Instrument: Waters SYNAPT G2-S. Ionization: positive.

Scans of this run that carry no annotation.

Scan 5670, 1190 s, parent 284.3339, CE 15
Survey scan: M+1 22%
78.0350, 4; 123.1171, 5; 195.1023, 5; 205.0717, 6; 240.2393, 6; 241.1729, 5; 242.1562, 5; 253.1563, 5; 266.9571, 7; 284.3352, 100

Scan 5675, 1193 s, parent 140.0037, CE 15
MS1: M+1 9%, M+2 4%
50.4337, 38; 83.8201, 47; 109.0845, 64; 135.3908, 100

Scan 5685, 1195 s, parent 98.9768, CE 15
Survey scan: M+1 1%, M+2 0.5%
51.9184, 50; 56.9496, 44; 58.9265, 62; 68.8906, 80; 70.8826, 62; 76.9310, 58; 84.0750, 100; 87.9754, 45; 94.9975, 58; 96.1254, 89

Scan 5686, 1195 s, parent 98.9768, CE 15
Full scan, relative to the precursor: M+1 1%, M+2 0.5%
65.0364, 56; 74.6421, 64; 75.0937, 41; 75.5665, 62; 92.6957, 46; 95.4876, 50; 96.5006, 100

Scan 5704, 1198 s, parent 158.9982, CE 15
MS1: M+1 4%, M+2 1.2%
50.9238, 45; 53.9392, 84; 61.9754, 100; 66.0414, 73; 75.9963, 40; 116.1305, 47; 124.8457, 52; 128.0687, 35; 148.8391, 34; 153.0915, 65

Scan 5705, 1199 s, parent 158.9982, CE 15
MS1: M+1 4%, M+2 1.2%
51.0184, 72; 55.8110, 100; 70.7102, 44; 73.8244, 45; 99.6582, 59; 106.0389, 50; 122.8261, 63; 134.3227, 49; 151.6494, 46; 156.7959, 54

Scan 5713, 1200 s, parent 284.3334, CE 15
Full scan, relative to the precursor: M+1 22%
73.9183, 6; 107.8902, 7; 119.0669, 8; 147.0158, 8; 177.1616, 9; 183.8994, 6; 229.9595, 13; 250.7883, 7; 264.7458, 7; 284.3335, 100

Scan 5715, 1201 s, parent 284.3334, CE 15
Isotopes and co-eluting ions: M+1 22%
98.9876, 2; 117.1406, 5; 123.0360, 5; 139.0117, 2; 151.1009, 3; 185.8651, 2; 198.2078, 4; 226.1976, 2; 242.1378, 9; 284.3344, 100

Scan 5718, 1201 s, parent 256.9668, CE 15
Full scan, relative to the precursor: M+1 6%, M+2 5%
67.0648, 58; 79.9478, 28; 98.9772, 100; 112.1524, 30; 155.0872, 34; 158.0154, 22; 165.2148, 39; 173.0856, 44; 190.1920, 24; 234.1935, 43

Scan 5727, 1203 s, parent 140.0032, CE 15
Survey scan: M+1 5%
64.9937, 24; 68.0420, 33; 77.9699, 30; 78.9203, 47; 80.0480, 96; 85.1202, 100; 91.0224, 52; 100.1105, 27; 116.0316, 22; 135.8339, 35

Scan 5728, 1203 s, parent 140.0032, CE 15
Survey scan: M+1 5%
50.3401, 40; 50.3961, 42; 63.0878, 87; 81.1584, 87; 85.7619, 33; 88.2965, 56; 90.7553, 44; 95.3809, 100; 99.4534, 71; 102.3754, 80

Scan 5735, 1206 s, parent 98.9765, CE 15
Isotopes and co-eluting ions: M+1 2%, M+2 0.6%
50.9591, 77; 56.0222, 27; 61.9581, 100; 75.8945, 36; 78.9167, 29; 96.8913, 84
